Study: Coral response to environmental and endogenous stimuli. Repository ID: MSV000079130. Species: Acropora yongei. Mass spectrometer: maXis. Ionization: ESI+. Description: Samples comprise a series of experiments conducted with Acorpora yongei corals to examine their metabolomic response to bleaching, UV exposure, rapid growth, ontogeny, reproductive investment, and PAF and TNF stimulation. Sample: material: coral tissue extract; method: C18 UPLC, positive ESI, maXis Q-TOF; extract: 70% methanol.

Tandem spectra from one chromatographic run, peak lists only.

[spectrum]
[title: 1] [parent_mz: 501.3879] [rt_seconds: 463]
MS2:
{151.0076, 32}, {158.9626, 100}, {181.0518, 63}, {181.0786, 48}, {194.9443, 31}, {250.9265, 39}, {269.1329, 51}, {278.9104, 56}, {279.8917, 41}, {281.1016, 59}
{296.9207, 58}, {296.9618, 52}, {333.1588, 58}, {337.8356, 34}, {350.8493, 32}, {357.8473, 64}, {383.3247, 42}, {390.8464, 43}, {413.1902, 35}, {431.3057, 41}
{433.2049, 39}, {446.3175, 33}, {453.2310, 50}, {458.3679, 33}, {462.2919, 79}, {491.9487, 38}, {499.3070, 39}, {499.3362, 47}

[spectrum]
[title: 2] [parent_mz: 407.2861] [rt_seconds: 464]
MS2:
{112.0263, 33}, {167.0320, 21}, {169.0468, 21}, {176.1160, 32}, {190.0490, 26}, {199.0310, 19}, {200.9900, 17}, {225.0396, 28}, {236.9072, 23}, {242.9151, 9}
{261.1872, 18}, {265.1907, 19}, {281.1764, 20}, {291.1572, 25}, {294.1840, 25}, {295.1528, 49}, {296.1607, 100}, {297.1578, 44}, {297.2024, 9}, {303.1572, 19}
{312.9372, 22}, {318.1943, 18}, {347.2581, 21}, {349.1967, 19}, {351.2041, 12}, {362.2473, 19}

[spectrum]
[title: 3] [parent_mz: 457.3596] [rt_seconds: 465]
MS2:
{123.0421, 8}, {123.8470, 4}, {137.0538, 6}, {157.0541, 8}, {191.1811, 5}, {212.9451, 9}, {235.1247, 6}, {292.9019, 7}, {295.1877, 11}, {297.8546, 5}
{312.1843, 7}, {313.2020, 6}, {317.1904, 5}, {325.1545, 4}, {328.8397, 6}, {331.2121, 9}, {344.8849, 6}, {349.2450, 5}, {364.1968, 7}, {370.9273, 6}
{391.3154, 6}, {396.3113, 6}, {399.2446, 8}, {402.8515, 5}, {413.1544, 4}, {419.1549, 7}, {427.2242, 8}, {457.3535, 100}

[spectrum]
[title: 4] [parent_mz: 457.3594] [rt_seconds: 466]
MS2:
{123.1170, 100}, {129.9897, 63}, {149.0988, 48}, {161.0319, 78}, {170.9981, 71}, {178.0119, 79}, {191.1423, 48}, {192.1507, 57}, {209.0797, 50}, {214.9126, 67}
{222.1112, 52}, {230.9017, 68}, {295.1884, 54}, {299.1196, 48}, {302.1424, 90}, {311.1895, 51}, {313.2021, 78}, {314.2161, 55}, {315.1588, 50}, {331.2112, 57}
{343.2307, 60}, {344.8475, 72}, {354.9019, 61}, {357.2340, 63}, {362.8872, 67}, {368.3976, 54}, {389.2350, 59}, {455.1355, 55}

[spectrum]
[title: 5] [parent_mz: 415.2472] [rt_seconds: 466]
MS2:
{133.0021, 12}, {144.9339, 6}, {158.9651, 8}, {174.9767, 9}, {215.1811, 8}, {243.1319, 8}, {245.1875, 10}, {284.8815, 6}, {295.1913, 17}, {296.8350, 7}
{313.2036, 28}, {314.2118, 17}, {331.2165, 38}, {332.1788, 3}, {332.2215, 9}, {340.2323, 5}, {344.3451, 7}, {344.9843, 10}, {348.1594, 4}, {356.2342, 8}
{361.3005, 9}, {365.2150, 7}, {384.3815, 9}, {395.1786, 6}, {411.4042, 4}, {413.2672, 9}, {413.3240, 100}

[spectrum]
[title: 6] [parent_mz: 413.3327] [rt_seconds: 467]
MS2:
{126.0245, 32}, {135.0503, 40}, {136.9301, 27}, {140.9579, 32}, {141.9805, 33}, {197.0785, 32}, {222.9364, 26}, {243.0977, 37}, {247.2109, 31}, {253.1349, 28}
{256.1010, 35}, {263.1201, 26}, {271.0593, 38}, {289.1262, 26}, {295.1947, 40}, {296.2043, 30}, {308.3627, 33}, {313.2098, 100}, {327.1091, 37}, {330.9755, 38}
{331.2104, 30}, {367.2002, 60}, {368.2485, 30}, {371.1721, 29}, {371.2411, 26}, {385.2051, 29}, {386.2135, 27}, {411.1618, 25}

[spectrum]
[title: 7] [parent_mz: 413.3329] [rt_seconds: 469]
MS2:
{111.0465, 16}, {123.0396, 23}, {123.0816, 23}, {132.1034, 25}, {140.9602, 16}, {150.1220, 18}, {178.0250, 18}, {200.1468, 23}, {209.1312, 18}, {210.0532, 18}
{211.8193, 17}, {221.0533, 26}, {251.0933, 14}, {256.1199, 15}, {271.0493, 20}, {283.1103, 22}, {284.0822, 19}, {284.1191, 17}, {295.1945, 16}, {304.2628, 21}
{313.2006, 21}, {342.2392, 15}, {347.8583, 19}, {350.8937, 21}, {367.1942, 100}, {368.1956, 25}, {410.2984, 16}, {411.2785, 16}

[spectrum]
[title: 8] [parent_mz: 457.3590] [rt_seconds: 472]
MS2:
{158.9628, 77}, {184.9233, 59}, {195.0974, 63}, {196.1077, 100}, {215.0470, 36}, {222.0995, 36}, {283.1143, 66}, {291.1843, 70}, {306.8726, 44}, {357.2720, 71}
{361.8950, 87}, {391.1577, 53}, {416.2587, 69}, {441.3204, 54}, {455.1953, 54}

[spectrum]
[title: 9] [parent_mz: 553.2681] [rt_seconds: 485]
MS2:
{123.0419, 97}, {145.0608, 77}, {206.0089, 75}, {209.0767, 69}, {226.9523, 86}, {232.0643, 61}, {235.1334, 67}, {262.9232, 91}, {277.1680, 59}, {286.1962, 83}
{291.1702, 50}, {307.1511, 52}, {329.8684, 89}, {335.1704, 69}, {356.8953, 58}, {368.1682, 64}, {375.9068, 78}, {409.1263, 61}, {412.8705, 61}, {415.2717, 53}
{419.1792, 100}, {441.7838, 66}, {446.8598, 50}, {461.2311, 70}, {518.8941, 72}, {548.7517, 52}, {550.4033, 52}, {551.3936, 72}

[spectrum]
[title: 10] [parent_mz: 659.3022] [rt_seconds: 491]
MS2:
{129.0540, 87}, {135.0616, 90}, {158.9623, 44}, {221.1152, 59}, {226.9536, 37}, {282.1297, 40}, {304.9120, 62}, {311.1151, 24}, {318.8253, 91}, {318.9319, 82}
{319.2199, 29}, {323.1718, 51}, {331.2609, 75}, {357.1316, 57}, {357.2068, 54}, {388.8730, 63}, {393.2217, 82}, {409.8384, 63}, {416.8585, 100}, {433.8877, 47}
{467.8532, 60}, {475.8204, 40}, {483.8067, 28}, {518.6757, 34}, {608.7942, 32}, {640.3195, 40}, {657.4899, 59}

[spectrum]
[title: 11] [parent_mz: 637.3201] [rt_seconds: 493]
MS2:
{152.0415, 12}, {158.9588, 19}, {189.1582, 16}, {226.9520, 15}, {228.9584, 17}, {251.1316, 18}, {294.9469, 14}, {316.9137, 13}, {343.2013, 16}, {347.1465, 15}
{385.3148, 15}, {394.0954, 13}, {419.0771, 17}, {428.8750, 18}, {432.0751, 12}, {454.8215, 13}, {492.3420, 17}, {525.1287, 16}, {525.1808, 20}, {525.2472, 13}
{526.1735, 17}, {566.3032, 12}, {580.9600, 15}, {581.2426, 100}, {582.2501, 32}, {585.4393, 13}, {634.3925, 16}, {634.4777, 13}

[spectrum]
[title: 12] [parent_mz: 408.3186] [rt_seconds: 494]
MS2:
{94.0241, 12}, {109.0477, 16}, {122.0595, 11}, {123.0664, 13}, {136.0727, 25}, {137.0784, 12}, {150.0865, 23}, {152.1055, 14}, {164.1044, 24}, {177.0894, 15}
{178.1237, 13}, {179.1262, 11}, {192.1355, 17}, {193.1537, 11}, {206.1517, 25}, {207.1564, 15}, {221.1072, 12}, {222.1833, 14}, {250.1799, 100}, {251.1797, 25}
{265.1325, 12}, {266.1701, 17}, {267.1708, 15}, {274.8905, 13}, {309.1641, 13}, {341.2137, 17}, {349.2005, 11}, {406.2541, 13}

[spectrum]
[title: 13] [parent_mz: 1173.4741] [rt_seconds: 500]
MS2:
{321.1357, 3}, {437.1937, 4}, {526.1628, 5}, {556.2072, 6}, {561.3208, 5}, {567.1354, 4}, {585.8566, 3}, {586.3143, 4}, {587.1290, 3}, {587.2295, 100}
{587.4177, 5}, {587.4570, 3}, {587.8622, 5}, {588.2307, 56}, {588.5331, 3}, {589.2359, 14}, {590.2274, 5}, {591.2351, 3}, {591.6029, 4}, {594.9816, 5}
{788.0279, 4}, {828.8056, 3}, {904.0698, 5}, {914.8669, 4}, {943.3103, 4}, {1051.6182, 4}, {1089.5999, 4}, {1155.4438, 4}

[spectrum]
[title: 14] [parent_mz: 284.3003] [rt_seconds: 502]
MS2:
{102.0890, 14}, {130.1212, 12}, {149.1254, 14}, {174.0905, 10}, {187.9256, 15}, {201.0432, 15}, {284.2977, 100}

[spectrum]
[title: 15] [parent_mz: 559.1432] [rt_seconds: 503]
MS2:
{200.9557, 43}, {221.1629, 65}, {226.9495, 100}, {251.1692, 43}, {257.2061, 44}, {257.2245, 46}, {272.2039, 78}, {288.9332, 73}, {308.9094, 52}, {332.9552, 53}
{337.1082, 64}, {356.9049, 42}, {368.8024, 49}, {371.1643, 42}, {378.8877, 65}, {381.3050, 54}, {415.2274, 51}, {421.8639, 36}, {439.8075, 44}, {447.2133, 75}
{457.2520, 48}, {488.2212, 52}, {499.3389, 43}, {503.3583, 57}, {517.4128, 52}, {533.1578, 35}, {541.7810, 41}, {556.3209, 44}

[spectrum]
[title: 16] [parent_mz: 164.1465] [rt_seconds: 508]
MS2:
{91.0534, 6}, {94.0670, 16}, {95.0850, 15}, {104.0692, 23}, {120.0798, 19}, {121.0916, 17}, {131.0742, 19}, {132.0673, 25}, {133.0801, 16}, {134.0972, 68}
{135.1048, 100}, {136.1000, 12}, {148.1148, 48}, {149.1220, 33}, {149.1790, 8}

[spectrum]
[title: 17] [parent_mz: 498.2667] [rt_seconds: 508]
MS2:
{117.0718, 16}, {121.1026, 16}, {158.9639, 37}, {162.9417, 12}, {173.0706, 16}, {173.1440, 15}, {174.9477, 15}, {200.9530, 15}, {211.0555, 20}, {226.9536, 100}
{229.0637, 18}, {233.0994, 15}, {266.1161, 18}, {267.1255, 15}, {279.0766, 14}, {294.9441, 16}, {303.1359, 16}, {313.1484, 39}, {314.1455, 15}, {319.2668, 13}
{341.1820, 40}, {347.1439, 36}, {357.7419, 15}, {361.1478, 32}, {361.6599, 18}, {362.9341, 14}, {401.1949, 12}, {496.5546, 14}

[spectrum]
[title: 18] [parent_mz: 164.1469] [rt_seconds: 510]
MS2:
{84.9549, 5}, {120.0799, 33}, {121.0906, 22}, {122.0968, 16}, {134.0989, 43}, {135.1054, 100}, {136.1071, 31}, {138.1019, 16}, {147.0984, 21}, {148.1140, 17}
{149.1204, 47}, {150.1204, 18}, {162.1274, 18}

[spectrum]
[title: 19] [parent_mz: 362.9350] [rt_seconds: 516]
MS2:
{131.0014, 31}, {149.0186, 32}, {158.9639, 98}, {159.2036, 17}, {159.9704, 100}, {162.1602, 18}, {185.1369, 40}, {247.9186, 39}, {264.1737, 29}, {342.8768, 31}
{361.1907, 29}, {361.2399, 18}

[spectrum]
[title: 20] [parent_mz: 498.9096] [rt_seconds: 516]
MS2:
{98.0340, 15}, {101.0341, 20}, {119.0874, 19}, {128.1425, 15}, {152.1519, 18}, {158.9642, 100}, {161.1354, 22}, {165.0878, 20}, {173.1283, 15}, {214.9972, 17}
{219.0726, 14}, {226.9538, 21}, {237.0846, 16}, {261.0293, 17}, {301.2125, 20}, {302.0697, 15}, {311.1579, 16}, {315.1627, 55}, {316.1684, 15}, {317.2431, 15}
{318.7692, 17}, {333.2416, 19}, {338.1833, 17}, {341.1774, 44}, {342.1768, 14}, {360.2155, 15}, {497.2677, 16}, {497.3222, 18}

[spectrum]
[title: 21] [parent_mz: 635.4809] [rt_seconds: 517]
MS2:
{95.0864, 37}, {105.0691, 36}, {119.0874, 19}, {121.1022, 33}, {133.1031, 29}, {136.1233, 28}, {157.1188, 22}, {185.1343, 36}, {203.1427, 19}, {221.1720, 19}
{226.9532, 100}, {239.0961, 21}, {239.1885, 20}, {259.2255, 27}, {267.2102, 38}, {268.2164, 20}, {269.2180, 21}, {277.2187, 23}, {293.2321, 31}, {313.2152, 21}
{333.2415, 52}, {334.2471, 23}, {359.2631, 29}, {360.2535, 21}, {427.3144, 20}, {453.7060, 19}, {542.8151, 20}, {635.4895, 27}

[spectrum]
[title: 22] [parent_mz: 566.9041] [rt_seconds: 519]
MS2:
{92.9776, 12}, {158.9634, 28}, {218.9133, 10}, {224.9256, 9}, {226.9514, 100}, {227.0318, 4}, {227.0978, 8}, {235.1341, 15}, {291.8939, 9}, {294.9313, 14}
{303.8880, 10}, {353.1079, 13}, {354.2607, 12}, {359.7658, 10}, {365.1917, 8}, {366.1279, 10}, {368.8977, 5}, {399.2476, 11}, {433.2128, 13}, {455.2326, 16}
{477.2328, 12}, {479.3438, 11}, {507.2456, 10}, {509.3320, 11}, {522.8318, 16}, {539.7906, 6}, {563.0344, 5}, {565.2987, 5}

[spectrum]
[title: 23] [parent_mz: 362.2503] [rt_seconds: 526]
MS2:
{149.0197, 37}, {158.9635, 100}, {177.0866, 22}, {221.9038, 28}, {226.9543, 29}, {238.0879, 10}, {305.2188, 33}, {333.2609, 38}

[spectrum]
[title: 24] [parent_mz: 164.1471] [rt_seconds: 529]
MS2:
{91.0553, 10}, {118.0667, 16}, {120.0801, 31}, {121.0851, 12}, {133.0756, 13}, {134.0961, 100}, {135.1039, 88}, {136.1067, 26}, {147.0863, 19}, {148.1212, 12}
{149.1199, 36}, {160.1165, 8}

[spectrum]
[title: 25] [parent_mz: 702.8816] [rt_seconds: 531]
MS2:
{158.9628, 15}, {159.9632, 19}, {160.9640, 15}, {184.0719, 20}, {208.9506, 17}, {226.9545, 100}, {237.1249, 16}, {238.9088, 13}, {254.1339, 18}, {293.0928, 14}
{294.9409, 18}, {301.2269, 24}, {310.9023, 12}, {315.9158, 22}, {317.0204, 18}, {336.9261, 13}, {362.9280, 26}, {425.1168, 16}, {429.0487, 17}, {430.8978, 12}
{433.0153, 18}, {438.8992, 19}, {498.0779, 12}, {570.5269, 20}, {622.4598, 14}, {637.3392, 14}, {658.4473, 20}, {699.4825, 17}

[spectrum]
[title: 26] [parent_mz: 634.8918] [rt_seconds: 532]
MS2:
{158.9632, 14}, {175.0298, 8}, {200.9621, 16}, {226.9511, 100}, {227.9572, 12}, {248.0541, 16}, {252.8698, 11}, {277.1425, 10}, {277.1723, 10}, {280.8890, 9}
{282.0776, 11}, {294.9346, 10}, {298.8657, 16}, {320.8771, 10}, {362.9357, 15}, {363.0740, 9}, {390.8672, 9}, {432.8624, 10}, {473.3429, 12}, {491.3456, 9}
{495.7892, 16}, {514.4221, 10}, {525.8507, 9}, {534.8704, 11}, {564.3739, 10}, {569.3301, 13}, {599.8784, 16}, {604.7285, 10}

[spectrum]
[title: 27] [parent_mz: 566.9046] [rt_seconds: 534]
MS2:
{158.9633, 14}, {159.1987, 9}, {162.9393, 14}, {165.0853, 9}, {167.0216, 13}, {221.1869, 9}, {226.9501, 100}, {229.7602, 8}, {240.9184, 17}, {265.0934, 14}
{270.9154, 7}, {294.8771, 12}, {294.9438, 14}, {296.7495, 8}, {297.8063, 14}, {303.2401, 12}, {363.2249, 8}, {378.3190, 17}, {402.8393, 8}, {409.2396, 9}
{420.3126, 13}, {431.1897, 8}, {532.3589, 20}, {532.8552, 22}, {564.4531, 8}, {565.2714, 7}, {565.3187, 9}, {565.3710, 10}

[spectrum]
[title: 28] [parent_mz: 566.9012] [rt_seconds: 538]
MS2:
{128.9546, 15}, {137.0558, 15}, {144.0892, 10}, {155.1787, 9}, {158.9661, 41}, {186.1427, 12}, {198.1330, 14}, {217.1090, 21}, {226.9516, 100}, {236.1230, 10}
{262.9133, 12}, {292.8977, 8}, {294.9346, 15}, {298.9127, 12}, {335.1775, 9}, {361.2319, 12}, {379.2439, 14}, {392.8551, 21}, {411.3026, 16}, {434.8297, 11}
{435.2448, 13}, {440.3625, 11}, {472.4277, 13}, {480.2373, 11}, {507.2276, 9}, {532.3581, 9}, {564.5796, 14}, {565.3080, 9}

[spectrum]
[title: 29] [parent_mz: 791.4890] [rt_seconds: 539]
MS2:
{107.9647, 100}, {158.9679, 53}, {159.9681, 51}, {184.0718, 82}, {185.0750, 48}, {200.9590, 34}, {227.9509, 39}, {246.2360, 50}, {249.1081, 47}, {270.9812, 39}
{345.2657, 37}, {362.9219, 39}, {379.9224, 41}, {380.9460, 42}, {448.9467, 53}, {465.2285, 51}, {474.9457, 47}, {515.2653, 47}, {516.8029, 51}, {517.2743, 39}
{526.8454, 37}, {532.8373, 44}, {548.3893, 37}, {592.7870, 35}, {697.7985, 48}, {706.6484, 39}, {723.4649, 39}, {729.5049, 43}

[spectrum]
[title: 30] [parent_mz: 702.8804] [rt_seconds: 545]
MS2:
{135.0043, 10}, {158.9642, 32}, {160.9690, 12}, {200.9421, 11}, {225.9392, 12}, {226.9530, 100}, {265.1357, 13}, {269.1399, 16}, {280.8886, 11}, {294.8671, 15}
{294.9406, 18}, {304.1768, 12}, {336.9260, 11}, {338.8466, 12}, {340.9049, 14}, {341.1548, 13}, {362.9264, 34}, {431.9266, 12}, {432.8867, 10}, {456.8062, 11}
{501.8736, 12}, {524.7188, 15}, {571.1448, 15}, {587.8694, 13}, {623.4282, 12}, {631.4842, 13}, {642.2471, 12}, {679.4995, 12}

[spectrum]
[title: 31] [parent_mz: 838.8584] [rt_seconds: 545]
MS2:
{135.0043, 18}, {158.9704, 12}, {226.9563, 39}, {242.9182, 15}, {243.9460, 13}, {254.8927, 10}, {294.9352, 16}, {294.9438, 12}, {309.0346, 11}, {362.9286, 40}
{427.2654, 10}, {430.9160, 100}, {430.9717, 10}, {431.9184, 13}, {466.2163, 13}, {467.0633, 10}, {467.9282, 10}, {495.7752, 10}, {499.9073, 11}, {531.9006, 13}
{566.8628, 11}, {567.8298, 12}, {568.3896, 11}, {710.7809, 11}, {712.5383, 9}, {728.7794, 13}, {750.7664, 11}, {834.6001, 9}

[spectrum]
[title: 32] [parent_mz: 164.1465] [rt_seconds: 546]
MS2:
{106.0623, 15}, {108.0887, 19}, {117.0719, 13}, {119.0722, 11}, {120.0824, 16}, {121.0864, 22}, {122.0956, 16}, {134.0955, 100}, {134.9070, 5}, {135.1032, 94}
{135.9678, 7}, {136.1070, 15}, {146.0960, 8}, {148.1107, 20}, {149.1329, 14}

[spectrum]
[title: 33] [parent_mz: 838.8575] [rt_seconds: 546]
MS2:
{226.9521, 63}, {256.1745, 14}, {288.9200, 16}, {294.9418, 27}, {362.9275, 44}, {364.9375, 16}, {378.9114, 13}, {430.9120, 100}, {431.9096, 18}, {435.2414, 15}
{459.2079, 17}, {462.3693, 9}, {472.3162, 10}, {498.8983, 19}, {500.9105, 10}, {521.1094, 11}, {536.8824, 9}, {565.4132, 10}, {636.0478, 14}, {637.0269, 11}
{651.8853, 11}, {667.8506, 11}, {714.4991, 15}, {769.5252, 12}, {812.0718, 9}, {820.6409, 21}, {821.6104, 11}, {824.7509, 16}

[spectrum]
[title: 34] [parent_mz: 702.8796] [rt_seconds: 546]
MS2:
{90.9813, 14}, {124.9990, 18}, {158.9652, 15}, {194.9361, 12}, {200.9559, 12}, {226.9514, 100}, {229.2205, 11}, {253.1035, 13}, {265.9786, 18}, {294.9395, 33}
{295.9272, 15}, {311.2985, 27}, {346.8463, 12}, {362.9284, 21}, {363.9421, 15}, {366.9019, 13}, {391.2599, 13}, {430.9134, 11}, {432.0089, 14}, {432.8531, 15}
{455.2800, 16}, {556.8661, 13}, {583.3514, 15}, {629.7943, 11}, {643.4575, 14}, {645.3469, 17}, {666.7864, 12}, {701.3777, 15}

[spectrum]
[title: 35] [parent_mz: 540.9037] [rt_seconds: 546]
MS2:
{107.9645, 10}, {141.1613, 15}, {158.9644, 24}, {167.0627, 22}, {200.9520, 100}, {201.8174, 9}, {207.1418, 15}, {211.0932, 15}, {226.9602, 19}, {231.9009, 18}
{249.1015, 19}, {257.0320, 17}, {262.1560, 11}, {265.9624, 15}, {270.9842, 13}, {302.1459, 17}, {305.1735, 17}, {336.9183, 11}, {341.2022, 12}, {341.2427, 14}
{365.1733, 15}, {372.1623, 15}, {424.1976, 14}, {449.1857, 15}, {455.2673, 15}, {456.3040, 10}, {475.3269, 9}, {538.3499, 19}

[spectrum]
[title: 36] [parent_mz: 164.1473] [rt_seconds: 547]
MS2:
{91.0535, 13}, {93.0737, 16}, {107.0855, 16}, {117.0655, 10}, {120.0646, 12}, {120.0822, 34}, {121.0436, 20}, {121.0852, 9}, {134.0963, 80}, {135.1046, 100}
{136.1048, 13}, {137.1120, 15}, {146.0975, 20}, {147.0816, 9}, {148.1107, 14}, {149.1203, 46}, {150.1238, 25}

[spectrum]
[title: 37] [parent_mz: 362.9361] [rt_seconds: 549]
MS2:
{90.9775, 66}, {106.9970, 84}, {158.9631, 100}, {161.0144, 86}, {191.1040, 100}, {226.9556, 88}, {239.0994, 73}, {361.2253, 69}

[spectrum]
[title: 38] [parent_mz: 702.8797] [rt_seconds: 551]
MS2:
{107.9646, 12}, {135.0089, 12}, {158.9658, 13}, {184.0745, 11}, {226.9214, 15}, {226.9521, 100}, {227.9599, 11}, {290.2207, 11}, {291.9354, 11}, {294.9355, 29}
{360.3299, 14}, {361.3267, 67}, {362.3262, 25}, {362.9217, 29}, {363.2896, 11}, {363.3539, 14}, {365.1325, 11}, {366.1745, 13}, {367.1692, 12}, {367.2988, 13}
{394.8745, 11}, {406.6633, 13}, {410.9084, 13}, {430.9025, 11}, {430.9417, 15}, {480.8276, 11}, {674.8126, 12}, {700.9462, 13}

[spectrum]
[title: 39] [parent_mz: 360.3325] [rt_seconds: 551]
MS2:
{107.0877, 76}, {158.9641, 100}, {177.1318, 54}, {189.1668, 60}, {194.1314, 57}, {226.9504, 78}, {249.1428, 58}, {349.6844, 72}, {358.2248, 48}

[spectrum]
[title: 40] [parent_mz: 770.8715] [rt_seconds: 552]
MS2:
{112.0453, 19}, {158.9655, 18}, {184.0705, 20}, {185.0832, 18}, {226.9532, 100}, {275.1613, 13}, {282.0775, 14}, {294.9478, 14}, {296.9934, 14}, {326.9012, 16}
{336.9372, 22}, {362.9295, 56}, {369.1781, 23}, {413.2681, 16}, {430.9151, 40}, {431.3398, 14}, {431.9145, 15}, {433.3965, 16}, {438.8911, 15}, {451.1880, 14}
{487.2249, 18}, {498.8290, 14}, {504.8611, 15}, {568.8123, 19}, {597.8131, 13}, {624.8705, 17}, {638.9633, 18}, {767.4687, 15}

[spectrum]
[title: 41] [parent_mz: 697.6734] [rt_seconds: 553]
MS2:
{123.0401, 12}, {182.0284, 7}, {226.9429, 20}, {265.9792, 8}, {271.9882, 8}, {276.9437, 9}, {288.9274, 10}, {294.9393, 9}, {308.1505, 7}, {329.1181, 11}
{339.1035, 9}, {339.1548, 8}, {357.2425, 15}, {360.2544, 11}, {360.3216, 100}, {361.3318, 23}, {362.3366, 13}, {411.1793, 8}, {413.1793, 7}, {414.2763, 9}
{418.3736, 7}, {425.1336, 13}, {434.1884, 11}, {447.3664, 8}, {515.8951, 10}, {553.5474, 9}, {634.8101, 8}, {694.9376, 9}

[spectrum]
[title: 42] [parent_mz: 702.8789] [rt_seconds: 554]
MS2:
{90.9720, 11}, {174.9377, 9}, {184.0748, 10}, {200.9423, 16}, {226.9523, 100}, {227.0297, 10}, {227.9512, 9}, {280.9023, 13}, {294.9439, 20}, {331.1540, 15}
{346.2469, 17}, {347.1955, 12}, {360.3601, 11}, {362.9273, 57}, {364.8889, 11}, {365.8628, 10}, {370.1158, 13}, {393.2975, 14}, {408.9023, 15}, {417.9096, 11}
{430.9103, 12}, {432.0802, 9}, {493.1207, 11}, {498.9048, 11}, {530.8644, 10}, {556.8157, 9}, {634.8853, 13}, {700.3467, 13}

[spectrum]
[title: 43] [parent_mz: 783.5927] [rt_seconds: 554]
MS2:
{189.0158, 4}, {226.9491, 7}, {243.9418, 4}, {294.9402, 7}, {302.0627, 3}, {308.8941, 3}, {311.9341, 3}, {336.9437, 4}, {378.9190, 4}, {393.2027, 4}
{393.2971, 100}, {393.8107, 3}, {394.3035, 26}, {394.3574, 4}, {395.2998, 7}, {396.8180, 3}, {413.2648, 76}, {414.2687, 24}, {414.3439, 3}, {415.2315, 4}
{415.2672, 4}, {416.8593, 3}, {446.9042, 5}, {447.8913, 4}, {454.2738, 3}, {531.4086, 3}, {580.8589, 4}, {624.8385, 3}

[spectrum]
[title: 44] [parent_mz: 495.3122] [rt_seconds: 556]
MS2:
{129.0924, 40}, {137.1255, 14}, {158.9627, 100}, {162.0863, 30}, {200.9550, 36}, {220.9406, 55}, {226.9513, 64}, {249.0725, 50}, {253.7617, 21}, {278.1491, 41}
{283.1166, 35}, {295.1052, 28}, {372.3070, 41}, {392.7521, 48}, {395.3001, 26}, {426.1578, 33}, {430.3546, 32}, {437.2353, 38}, {463.2712, 41}, {473.7864, 40}
{477.2409, 36}, {488.1939, 29}, {488.7921, 26}, {490.0117, 13}, {490.5360, 17}, {493.2506, 33}

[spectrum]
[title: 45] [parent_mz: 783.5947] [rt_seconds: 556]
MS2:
{226.9519, 14}, {288.9326, 7}, {301.1357, 6}, {308.8864, 6}, {309.1313, 6}, {310.2766, 9}, {310.9229, 9}, {334.3978, 9}, {362.9356, 6}, {378.9068, 11}
{379.9214, 8}, {393.2955, 100}, {394.3011, 49}, {395.2171, 10}, {411.3224, 7}, {413.2630, 67}, {413.3065, 8}, {414.2700, 30}, {414.7968, 7}, {415.2758, 6}
{443.2315, 10}, {448.9523, 6}, {491.4533, 11}, {510.7606, 7}, {513.9364, 6}, {516.8416, 9}, {556.8034, 7}, {631.3966, 6}

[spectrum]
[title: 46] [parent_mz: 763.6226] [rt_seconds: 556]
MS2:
{158.9723, 9}, {184.0763, 8}, {200.9532, 17}, {226.9514, 15}, {270.9833, 10}, {281.1744, 10}, {294.9377, 9}, {329.2427, 8}, {339.1310, 10}, {352.8899, 8}
{362.9200, 9}, {376.2496, 8}, {391.2351, 8}, {393.2929, 100}, {394.3014, 58}, {394.3629, 10}, {395.3001, 8}, {397.2335, 9}, {404.9177, 8}, {427.2555, 9}
{432.9761, 8}, {446.8927, 9}, {472.8988, 10}, {511.2599, 8}, {527.2361, 8}, {555.4705, 8}, {627.8011, 8}, {666.8718, 10}

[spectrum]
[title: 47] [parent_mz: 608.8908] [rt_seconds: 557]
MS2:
{200.9496, 100}, {226.9526, 32}, {237.1217, 17}, {249.0703, 16}, {249.1563, 15}, {249.1771, 26}, {253.1069, 15}, {265.9659, 14}, {269.9599, 22}, {270.9680, 19}
{305.1703, 12}, {336.9290, 75}, {337.9422, 16}, {341.0481, 15}, {362.9180, 13}, {381.2863, 13}, {403.3109, 13}, {404.9161, 45}, {405.9291, 17}, {413.2636, 17}
{472.9030, 16}, {493.3011, 19}, {495.3114, 17}, {496.7638, 15}, {573.3680, 19}, {574.7842, 14}, {584.1692, 19}, {607.3425, 14}

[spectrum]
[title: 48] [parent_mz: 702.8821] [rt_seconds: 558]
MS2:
{158.9652, 16}, {185.0505, 9}, {200.9476, 8}, {216.9177, 9}, {226.9505, 100}, {228.9556, 12}, {270.9782, 10}, {294.8499, 8}, {294.9376, 11}, {296.9382, 11}
{311.1478, 9}, {319.2672, 9}, {329.2440, 13}, {332.2263, 9}, {362.9291, 33}, {363.2714, 8}, {365.1317, 8}, {391.2917, 9}, {393.3084, 9}, {416.8762, 11}
{430.9287, 22}, {434.3453, 11}, {479.3493, 8}, {502.8637, 10}, {513.3475, 8}, {521.3097, 9}, {593.7126, 12}, {682.5739, 14}

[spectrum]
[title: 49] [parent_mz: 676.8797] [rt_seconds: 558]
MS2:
{132.9793, 20}, {158.9665, 33}, {200.9503, 100}, {202.9557, 13}, {205.1304, 13}, {226.9582, 15}, {239.0932, 17}, {268.9456, 14}, {270.9795, 13}, {308.8876, 17}
{313.1379, 14}, {322.8618, 14}, {336.9293, 54}, {352.9143, 14}, {353.9245, 11}, {365.2230, 15}, {393.2902, 27}, {400.9005, 13}, {404.9159, 29}, {406.8558, 11}
{411.8003, 19}, {413.2595, 12}, {472.8876, 17}, {496.8480, 14}, {508.8797, 16}, {579.3019, 13}, {600.9942, 17}, {612.8591, 16}

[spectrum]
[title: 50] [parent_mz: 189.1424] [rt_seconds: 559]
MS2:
{92.0589, 15}, {101.9666, 18}, {121.0948, 27}, {121.9628, 11}, {133.0757, 16}, {134.0967, 100}, {134.1408, 7}, {135.0962, 14}, {146.0937, 13}, {148.1116, 30}
{149.0723, 12}, {149.1207, 61}, {150.1311, 16}, {159.0983, 9}, {160.1118, 15}, {162.0920, 22}, {174.1148, 15}, {175.0901, 17}, {175.1270, 12}

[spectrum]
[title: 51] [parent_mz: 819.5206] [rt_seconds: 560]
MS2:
{158.9642, 100}, {226.9524, 99}, {243.9330, 46}, {265.9556, 42}, {266.1763, 47}, {270.9740, 34}, {299.1227, 36}, {341.0768, 43}, {362.9476, 35}, {366.8633, 53}
{413.2790, 50}, {427.2645, 40}, {443.9240, 50}, {460.0948, 39}, {461.1712, 44}, {464.9055, 38}, {472.9213, 35}, {479.1087, 38}, {496.2129, 43}, {506.8962, 36}
{517.2741, 59}, {524.8179, 36}, {530.8763, 36}, {544.5546, 41}, {583.8891, 37}, {714.3546, 38}, {732.6673, 41}, {748.5469, 38}
